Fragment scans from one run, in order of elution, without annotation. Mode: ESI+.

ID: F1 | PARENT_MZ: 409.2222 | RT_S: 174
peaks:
[111.012:108]
[113.026:219]
[129.023:77]
[131.037:83]
[165.045:54]
[167.058:142]
[175.061:77]
[175.088:65]
[209.122:57]
[219.088:124]
[247.085:999]
[248.088:124]
[259.059:57]
[265.095:387]
[266.102:80]
[313.119:67]
[363.201:121]
[383.237:67]

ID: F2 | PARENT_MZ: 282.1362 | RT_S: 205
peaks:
[105.038:94]
[111.118:97]
[125.136:101]
[150.137:86]
[161.135:90]
[187.165:79]
[223.093:999]
[224.095:67]
[225.034:71]
[234.101:71]
[241.110:52]
[243.108:71]
[257.073:79]
[264.121:71]

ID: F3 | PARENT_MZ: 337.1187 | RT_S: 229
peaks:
[105.034:538]
[218.965:512]
[257.982:999]
[267.027:538]
[279.053:512]
[295.985:564]
[310.710:564]

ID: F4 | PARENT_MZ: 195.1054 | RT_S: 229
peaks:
[105.033:999]
[106.037:289]
[123.043:362]
[124.044:67]
[141.985:67]
[177.092:352]
[195.103:274]

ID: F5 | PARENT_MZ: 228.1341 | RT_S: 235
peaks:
[119.977:312]
[134.958:297]
[143.994:343]
[159.133:359]
[162.005:312]
[163.942:999]
[179.962:312]
[181.949:500]
[186.960:375]
[192.134:297]
[204.970:359]
[209.166:297]

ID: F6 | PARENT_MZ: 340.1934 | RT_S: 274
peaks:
[163.077:109]
[199.068:64]
[240.231:999]
[242.913:70]
[243.046:61]
[307.338:70]
[338.101:100]

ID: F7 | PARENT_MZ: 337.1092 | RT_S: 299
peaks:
[145.082:542]
[244.965:656]
[306.004:628]
[335.220:999]

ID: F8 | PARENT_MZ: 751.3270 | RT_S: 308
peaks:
[166.961:61]
[303.116:58]
[319.931:58]
[337.106:138]
[337.231:49]
[437.191:999]
[438.196:310]
[439.194:64]
[455.216:43]
[710.395:67]
[734.350:74]

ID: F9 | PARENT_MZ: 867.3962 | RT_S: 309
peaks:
[119.079:21]
[227.004:20]
[333.068:23]
[345.966:21]
[437.181:15]
[453.087:18]
[453.166:999]
[453.659:19]
[454.170:304]
[455.168:143]
[456.177:19]
[472.163:20]
[749.420:27]

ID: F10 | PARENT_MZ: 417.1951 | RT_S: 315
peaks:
[91.056:63]
[103.053:75]
[105.069:72]
[117.070:60]
[119.086:999]
[120.089:153]
[133.066:58]
[135.080:204]
[136.086:86]
[147.069:55]
[282.138:49]
[305.924:58]
[344.142:55]
[415.217:138]

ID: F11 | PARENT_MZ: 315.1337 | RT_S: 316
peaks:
[105.032:999]
[149.058:920]
[167.941:500]
[213.945:683]
[224.876:631]
[248.952:605]
[254.951:500]

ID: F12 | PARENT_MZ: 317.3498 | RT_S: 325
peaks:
[100.996:500]
[138.014:500]
[141.166:524]
[149.057:999]
[150.066:549]
[151.064:500]
[192.859:599]
[208.846:574]
[212.087:524]
[215.023:549]
[227.966:524]
[229.051:524]
[233.046:549]
[248.898:524]
[283.126:599]
[289.098:624]
[296.056:599]
[300.923:524]

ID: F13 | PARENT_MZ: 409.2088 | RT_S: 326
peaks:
[117.089:685]
[148.015:685]
[319.924:571]
[323.156:999]

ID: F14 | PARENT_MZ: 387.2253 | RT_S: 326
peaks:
[107.048:91]
[115.054:76]
[117.069:76]
[119.090:84]
[131.047:163]
[131.087:84]
[135.079:179]
[145.101:80]
[146.077:76]
[147.084:76]
[173.099:205]
[191.106:999]
[192.109:258]
[193.110:144]
[236.119:80]
[237.147:524]
[238.149:114]
[368.269:87]

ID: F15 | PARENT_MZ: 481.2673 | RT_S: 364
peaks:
[153.949:999]
[192.134:879]
[309.195:799]
[347.747:879]
[356.781:879]
[403.855:759]
[405.051:839]
[428.694:759]
[455.762:799]
[464.856:839]

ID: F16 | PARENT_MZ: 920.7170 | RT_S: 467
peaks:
[229.922:250]
[247.931:401]
[250.913:303]
[252.010:268]
[319.933:339]
[321.931:348]
[341.943:428]
[433.945:428]
[451.963:277]
[453.945:375]
[545.953:277]
[565.962:660]
[585.971:259]
[655.968:250]
[657.978:294]
[675.975:285]
[677.976:999]
[789.992:758]

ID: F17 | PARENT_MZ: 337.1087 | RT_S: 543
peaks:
[107.964:999]
[129.990:575]
[133.980:575]
[151.091:575]
[177.109:575]
[186.896:697]
[252.873:575]
[318.880:606]
[335.259:454]

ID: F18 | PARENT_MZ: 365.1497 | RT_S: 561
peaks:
[145.964:640]
[158.959:461]
[209.108:487]
[226.941:487]
[282.955:999]
[295.886:487]
[347.314:487]
[351.220:487]

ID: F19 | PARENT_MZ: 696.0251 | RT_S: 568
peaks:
[137.135:77]
[173.154:143]
[189.958:98]
[214.155:110]
[231.197:86]
[253.075:77]
[348.278:90]
[357.860:77]
[422.350:90]
[457.016:126]
[526.738:106]
[567.931:82]
[635.748:86]
[687.502:90]
[693.412:86]
[693.476:114]
[693.530:999]
[694.037:616]

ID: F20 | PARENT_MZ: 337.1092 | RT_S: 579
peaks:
[147.115:999]
[151.089:863]
[184.888:636]
[303.308:863]

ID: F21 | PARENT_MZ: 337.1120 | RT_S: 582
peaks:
[107.967:760]
[137.096:999]
[184.895:560]
[185.117:799]
[319.278:919]

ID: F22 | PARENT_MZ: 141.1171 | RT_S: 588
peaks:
[112.087:700]
[113.090:54]
[126.841:54]
[139.114:47]
[141.113:999]

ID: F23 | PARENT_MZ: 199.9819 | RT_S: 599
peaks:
[97.939:57]
[101.953:63]
[107.089:74]
[112.956:60]
[114.970:194]
[117.932:120]
[125.970:106]
[129.956:63]
[130.968:120]
[135.944:216]
[141.968:63]
[158.959:999]
[159.967:262]
[160.962:134]
[176.967:279]
[177.978:254]
[178.955:68]
[178.979:65]

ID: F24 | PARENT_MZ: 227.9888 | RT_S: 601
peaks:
[96.961:155]
[100.934:108]
[114.975:259]
[117.939:129]
[118.946:151]
[127.887:158]
[128.954:147]
[131.973:151]
[142.973:97]
[145.934:676]
[146.964:129]
[161.974:122]
[163.945:650]
[181.955:262]
[186.963:999]
[188.934:104]
[189.941:104]
[204.975:313]

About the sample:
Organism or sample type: Homo sapiens
MS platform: maXis
Material: skin swab
Study: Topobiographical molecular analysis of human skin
